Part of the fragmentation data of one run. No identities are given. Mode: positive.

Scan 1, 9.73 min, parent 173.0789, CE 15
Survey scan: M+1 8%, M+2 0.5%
mz,intensity
101.0381,87
115.0557,37
117.0581,68
120.0805,68
143.0576,58
149.0828,39
155.1056,74
160.1073,100
168.1738,66
173.0784,60

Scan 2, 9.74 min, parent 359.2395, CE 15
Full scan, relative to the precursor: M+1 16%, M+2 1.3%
mz,intensity
111.1026,2
118.9706,2
119.0877,3
129.0668,4
145.0631,6
224.0336,3
268.2977,8
287.1328,3
290.7561,4
306.9556,3
316.1423,5
321.1457,4
350.9403,3
357.0249,4
359.2401,100

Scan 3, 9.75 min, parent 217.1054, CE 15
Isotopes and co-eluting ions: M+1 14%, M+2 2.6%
mz,intensity
107.0609,61
132.0556,90
136.0249,96
138.0918,87
145.0731,61
162.1256,45
163.0885,58
163.1081,90
173.0927,58
174.1148,100
199.0991,61

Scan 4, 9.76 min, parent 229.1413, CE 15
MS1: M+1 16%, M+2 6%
mz,intensity
127.0561,36
128.0536,49
148.0836,100
148.0875,43
149.0828,52
173.0823,46
174.0966,39
174.1266,65
196.0817,49
216.0939,44
229.1386,83

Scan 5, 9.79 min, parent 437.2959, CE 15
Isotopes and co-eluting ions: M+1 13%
mz,intensity
173.8055,2
181.0963,3
201.7941,4
249.1088,4
251.0494,2
265.2505,2
271.1676,2
278.9308,4
321.0322,3
325.0735,3
365.1890,3
368.0975,3
372.6847,4
389.2409,3
418.3897,3
422.7334,2
433.4336,3
437.2978,100

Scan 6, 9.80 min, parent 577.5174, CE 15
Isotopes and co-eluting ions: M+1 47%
mz,intensity
107.0872,29
133.1003,21
135.0047,17
169.9755,20
175.0622,15
217.0406,39
280.7127,28
301.1806,28
305.8524,12
307.2206,21
318.7220,16
356.1300,12
364.8044,16
422.7836,12
453.3661,48
463.3560,12
493.1017,19
499.9321,20
529.3004,18
537.3424,15
539.3919,30
541.5896,23
560.6826,21
568.0677,23
577.5188,100

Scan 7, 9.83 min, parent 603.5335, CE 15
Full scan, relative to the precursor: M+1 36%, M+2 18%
mz,intensity
109.1037,21
111.0440,5
121.1006,6
123.1100,7
167.1056,4
265.2541,8
266.2554,7
385.1711,8
421.2916,5
425.2102,4
433.2943,5
433.8273,7
439.3209,5
516.4347,4
519.4787,4
603.5317,100

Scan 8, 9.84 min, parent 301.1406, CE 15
mz,intensity
129.0460,60
158.1005,74
172.0993,67
204.1740,81
213.1418,40
216.0882,64
235.0076,100
243.1892,52
245.9747,43
256.1536,79
260.1972,43
261.1200,38
262.1677,36

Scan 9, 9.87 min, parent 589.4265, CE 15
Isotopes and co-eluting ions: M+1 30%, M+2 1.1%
mz,intensity
112.8963,16
140.0252,14
169.0830,13
225.9607,19
275.1325,26
307.7910,10
333.7273,16
368.9995,25
369.9090,16
374.1530,31
378.7532,19
393.8597,17
406.3587,16
408.1252,12
409.0278,11
420.7777,10
437.3549,31
442.5362,21
448.3477,14
453.3701,16
487.2642,11
490.7435,11
493.8652,14
514.2376,21
532.3723,14
564.6369,11
589.4205,100
589.4337,88

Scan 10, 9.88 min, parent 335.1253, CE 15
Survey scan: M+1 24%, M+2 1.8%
mz,intensity
138.0947,41
175.1506,87
229.2347,67
251.1275,62
251.2950,38
266.1376,48
280.1666,49
328.0642,67
335.1278,100

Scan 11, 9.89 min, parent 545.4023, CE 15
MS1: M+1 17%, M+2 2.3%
mz,intensity
259.1257,8
310.1113,7
317.9148,8
359.2922,6
397.2896,8
485.3145,6
490.3345,7
510.8735,9
525.7542,5
526.3030,12
545.4030,100

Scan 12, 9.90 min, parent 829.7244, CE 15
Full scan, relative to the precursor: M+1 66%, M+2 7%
mz,intensity
158.9655,5
281.0485,6
355.0667,3
443.1685,4
463.3662,7
476.4128,5
489.7548,5
503.5536,5
505.4748,14
512.1791,3
524.6049,3
530.3854,6
545.4449,3
565.5149,10
574.4788,3
574.4892,7
614.8882,5
627.3533,3
661.6030,3
687.4775,3
727.1379,3
730.3923,16
733.5798,4
818.0190,3
825.8253,3
829.7231,100

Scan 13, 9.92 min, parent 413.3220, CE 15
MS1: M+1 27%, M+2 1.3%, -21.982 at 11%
mz,intensity
166.1173,6
212.9697,5
276.9197,7
289.0090,6
296.1548,6
297.2759,8
323.2186,5
326.6520,5
330.3706,6
332.1079,5
395.9665,7
413.3219,100

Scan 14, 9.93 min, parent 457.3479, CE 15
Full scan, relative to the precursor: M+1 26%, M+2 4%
mz,intensity
196.9281,7
235.1700,11
252.8829,6
253.0447,6
254.1973,7
294.0831,5
311.3016,6
329.1866,8
331.2258,6
403.1963,6
441.1692,7
457.3516,100

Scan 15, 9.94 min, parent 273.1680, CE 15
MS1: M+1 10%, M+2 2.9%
mz,intensity
107.9678,49
125.0892,40
128.0645,30
134.0983,27
148.0883,54
149.0854,35
158.0736,35
184.0345,27
216.1779,25
256.1289,45
258.1799,32
273.1659,100

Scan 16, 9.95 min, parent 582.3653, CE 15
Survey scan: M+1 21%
mz,intensity
422.2994,100

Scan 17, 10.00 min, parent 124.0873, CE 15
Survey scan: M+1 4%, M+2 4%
mz,intensity
104.3636,67
110.7269,100
124.0867,41

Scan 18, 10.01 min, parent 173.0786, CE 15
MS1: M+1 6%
mz,intensity
116.0485,48
117.0581,77
118.0415,50
128.0645,52
136.0872,100
144.0804,62
145.0903,58
157.0754,38
158.0912,58
160.0866,45
162.1066,85

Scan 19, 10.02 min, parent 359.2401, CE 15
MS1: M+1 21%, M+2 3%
mz,intensity
139.8700,7
186.0628,4
248.1611,5
279.9980,5
303.1879,4
315.1046,3
316.1424,3
357.0756,2
359.2394,100

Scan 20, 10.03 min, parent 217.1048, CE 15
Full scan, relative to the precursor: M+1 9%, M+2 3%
mz,intensity
107.0590,62
134.0712,100
143.0774,56
150.0736,65
159.0399,53
176.0816,68
178.1365,41
202.1235,94
217.1050,53

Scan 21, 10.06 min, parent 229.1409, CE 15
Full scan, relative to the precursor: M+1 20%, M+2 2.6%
mz,intensity
132.0780,66
133.0764,42
134.0697,66
183.0940,28
188.2389,75
197.0442,40
203.1147,91
212.0806,43
229.1387,100

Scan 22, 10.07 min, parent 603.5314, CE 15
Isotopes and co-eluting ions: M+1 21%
mz,intensity
107.0884,49
114.9678,31
165.1671,21
233.0799,21
265.2505,44
265.2594,69
338.1659,22
361.4426,56
379.0202,26
415.3886,22
449.3452,60
507.0089,33
510.4645,42
519.1373,27
550.2941,100
554.2897,19
589.1470,22
596.1079,49

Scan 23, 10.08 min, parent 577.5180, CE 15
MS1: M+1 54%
mz,intensity
135.0011,8
247.2427,7
312.8711,7
321.6552,9
322.3138,11
376.4568,8
409.2169,9
419.2753,12
476.4486,7
490.2210,15
544.8749,17
562.7267,12
568.2972,22
577.5189,100

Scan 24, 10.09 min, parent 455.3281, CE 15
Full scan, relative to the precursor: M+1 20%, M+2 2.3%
mz,intensity
121.9160,13
184.8835,39
184.8911,38
234.1053,34
278.0263,14
345.1556,15
389.1031,21
401.2172,43
402.2229,18
411.3309,27
413.2622,13
429.1678,24
455.3309,100

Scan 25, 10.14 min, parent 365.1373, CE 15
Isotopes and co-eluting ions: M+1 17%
mz,intensity
105.0715,77
164.9331,52
209.9154,67
214.0837,48
268.2616,35
277.1788,50
280.1106,38
321.1294,73
329.7306,48
351.2154,67
365.1424,100

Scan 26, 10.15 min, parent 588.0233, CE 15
mz,intensity
207.0979,45
293.0337,100
299.1494,45
315.1916,52
413.3245,48
417.1971,45
437.2027,45
460.2058,45
515.3680,58

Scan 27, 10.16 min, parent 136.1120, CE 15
mz,intensity
103.0562,76
108.0831,100
121.0795,43

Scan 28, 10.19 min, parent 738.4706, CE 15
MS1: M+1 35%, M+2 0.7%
mz,intensity
117.8782,2
207.0940,1
254.2473,2
332.2619,1
359.3945,1
398.3051,1
403.2011,2
423.2543,1
447.2910,1
480.1794,2
487.5196,1
500.6946,1
534.0499,2
537.4876,1
547.3046,1
552.4828,2
564.8795,1
565.3644,1
571.6904,1
572.2328,1
586.4792,2
608.1520,2
649.4384,1
655.9153,2
657.0209,1
679.9428,1
727.7934,1
738.4725,100

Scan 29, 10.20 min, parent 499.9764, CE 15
mz,intensity
213.0831,61
268.1650,52
302.7392,100
392.9584,71
440.1562,64
459.4483,45
479.6679,61
495.9653,84

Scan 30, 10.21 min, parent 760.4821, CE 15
mz,intensity
230.8491,32
237.0289,45
285.0459,28
343.1096,81
344.6537,51
411.8264,45
430.2931,36
456.3079,32
564.0479,28
672.1898,62
693.5039,28
694.4548,62
719.5442,26
737.6044,100
745.3764,30

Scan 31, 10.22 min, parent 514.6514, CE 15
mz,intensity
184.8903,100
331.9073,95

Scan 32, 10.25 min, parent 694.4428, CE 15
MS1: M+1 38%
mz,intensity
160.8291,5
233.1968,9
277.2902,5
288.0530,8
291.0133,9
300.1898,5
312.3007,12
359.6871,10
429.8256,9
432.2919,6
435.6505,12
443.9460,12
449.1323,7
508.8341,6
522.5295,20
539.3914,5
544.5820,8
548.1351,9
548.2648,21
550.2152,10
556.3868,7
574.5733,11
580.8138,16
610.3544,7
694.4502,100

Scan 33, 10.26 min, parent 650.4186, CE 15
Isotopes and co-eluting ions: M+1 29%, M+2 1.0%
mz,intensity
397.8991,1
427.8340,1
460.1471,1
475.9817,2
488.0592,1
493.9898,1
513.2433,1
523.2359,1
557.6005,1
563.1263,1
567.9174,1
585.8876,1
592.5204,1
594.7015,1
607.6585,1
625.5124,1
632.8004,1
637.7090,1
640.7676,1
640.9658,1
650.4203,100

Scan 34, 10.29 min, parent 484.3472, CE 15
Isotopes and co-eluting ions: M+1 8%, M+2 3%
mz,intensity
122.0738,31
177.1140,48
309.1613,54
455.1276,35
455.2534,100

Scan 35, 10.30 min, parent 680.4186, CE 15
mz,intensity
197.9044,100
215.0639,43
236.8303,26
267.0006,96
421.2961,41
536.5135,52
586.3306,41
624.2122,39
663.4526,35

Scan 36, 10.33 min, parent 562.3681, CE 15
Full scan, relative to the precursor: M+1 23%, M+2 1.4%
mz,intensity
235.8962,1
284.1861,1
298.3486,1
313.2717,1
324.2799,1
326.0099,1
343.1376,1
348.1671,1
349.2563,1
362.9213,1
375.7690,1
416.6865,1
419.8372,2
425.3248,1
459.8790,1
477.0093,1
478.3517,1
479.6767,1
494.9268,1
498.1848,1
518.2017,1
522.3428,1
535.1113,1
538.2703,1
549.9224,1
551.8675,1
560.8672,1
562.3662,100

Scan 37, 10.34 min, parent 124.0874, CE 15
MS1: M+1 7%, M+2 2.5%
mz,intensity
109.0395,59
124.0865,100

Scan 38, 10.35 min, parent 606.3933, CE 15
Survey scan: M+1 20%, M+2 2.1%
mz,intensity
182.9789,48
248.2433,62
299.1600,97
301.1449,70
329.8550,100
344.1154,38
355.0713,92
377.1851,65
435.2308,72
447.3083,72
469.2084,50
479.1695,55
564.3459,55
564.3820,58
606.3928,57

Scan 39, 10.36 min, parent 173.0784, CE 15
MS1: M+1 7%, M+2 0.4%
mz,intensity
132.0699,42
132.0794,37
144.0817,100
160.0849,53

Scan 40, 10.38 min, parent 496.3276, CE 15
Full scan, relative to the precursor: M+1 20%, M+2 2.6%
mz,intensity
158.9648,3
171.0926,2
189.0697,3
237.8084,3
289.1254,4
296.9353,4
314.2746,3
316.9182,2
337.7140,4
339.6721,8
367.3379,3
379.3572,5
380.8102,3
389.2342,2
396.3439,3
401.2001,2
404.4979,3
432.8175,2
445.3500,3
464.3922,2
466.2572,3
478.7246,3
482.4023,2
485.2884,3
496.3282,100

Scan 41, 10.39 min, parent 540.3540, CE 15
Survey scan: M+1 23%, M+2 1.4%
mz,intensity
102.8566,63
202.8648,45
280.1053,100
423.0091,68
427.3174,37
540.3494,68

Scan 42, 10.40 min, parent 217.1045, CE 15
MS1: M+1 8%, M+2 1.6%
mz,intensity
115.0555,32
119.0859,41
121.0788,17
135.0662,21
145.0742,19
159.1179,18
161.1151,46
178.0636,39
181.0169,25
188.1160,25
193.0794,29
194.1223,23
200.1058,35
202.1337,17
217.1064,100

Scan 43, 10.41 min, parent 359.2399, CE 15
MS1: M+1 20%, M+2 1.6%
mz,intensity
105.0715,9
176.0845,15
225.0307,14
359.2362,100
359.2445,80

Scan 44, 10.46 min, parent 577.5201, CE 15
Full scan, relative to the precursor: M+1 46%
mz,intensity
127.1035,9
195.0587,10
199.1165,7
240.0096,8
260.8668,7
287.1472,13
290.2237,14
310.1401,13
321.1425,13
341.8884,7
421.2612,9
462.7957,10
498.3073,9
505.8228,13
521.3898,11
528.1769,20
528.4866,11
533.6256,10
537.5038,14
577.5213,100

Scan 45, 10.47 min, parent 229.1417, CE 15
mz,intensity
115.0441,40
148.0857,84
159.1202,26
161.1145,25
163.0692,35
174.1270,68
174.1320,18
187.1124,44
189.1171,100
198.1184,25
201.0506,26
229.1409,26

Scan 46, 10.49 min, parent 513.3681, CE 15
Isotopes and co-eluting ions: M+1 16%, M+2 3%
mz,intensity
105.0703,54
107.9674,63
173.8818,66
228.1087,91
281.1324,94
311.2181,100
313.1922,54
328.8249,80
369.2608,54
414.1588,91
426.7963,74
427.1689,80
430.2892,43
460.8996,74

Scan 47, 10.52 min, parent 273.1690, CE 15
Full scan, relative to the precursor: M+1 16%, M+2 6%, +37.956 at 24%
mz,intensity
115.0963,35
119.0749,29
136.8547,27
161.1214,31
171.0564,26
176.1080,65
176.1443,21
185.0166,23
187.1319,51
188.7763,21
192.0878,44
209.1597,47
219.7852,39
223.1321,24
232.9602,81
241.1571,33
273.1689,100

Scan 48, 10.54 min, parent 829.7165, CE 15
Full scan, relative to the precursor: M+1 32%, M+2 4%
mz,intensity
221.0897,6
304.7964,9
341.6743,8
355.0690,18
470.6621,7
493.9309,12
504.3910,5
552.5052,19
552.5247,9
553.5132,9
573.4860,6
574.4833,6
574.4949,6
579.5265,15
626.8535,5
684.7436,8
694.4291,6
773.7897,7
776.5486,6
786.2356,5
801.0433,9
815.9830,7
829.7083,26
829.7244,100

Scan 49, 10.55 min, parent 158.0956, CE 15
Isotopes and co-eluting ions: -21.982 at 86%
mz,intensity
102.9885,50
118.0673,69
143.0730,69
146.0607,78
158.0951,100

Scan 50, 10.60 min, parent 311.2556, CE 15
mz,intensity
127.0506,100
147.1138,64
151.1626,50
185.1062,86
217.0988,54
227.1070,71

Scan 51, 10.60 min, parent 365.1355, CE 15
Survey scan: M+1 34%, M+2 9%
mz,intensity
154.9925,62
251.0868,62
298.7145,83
327.2279,58
365.1395,100

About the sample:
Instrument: Waters SYNAPT G2-S
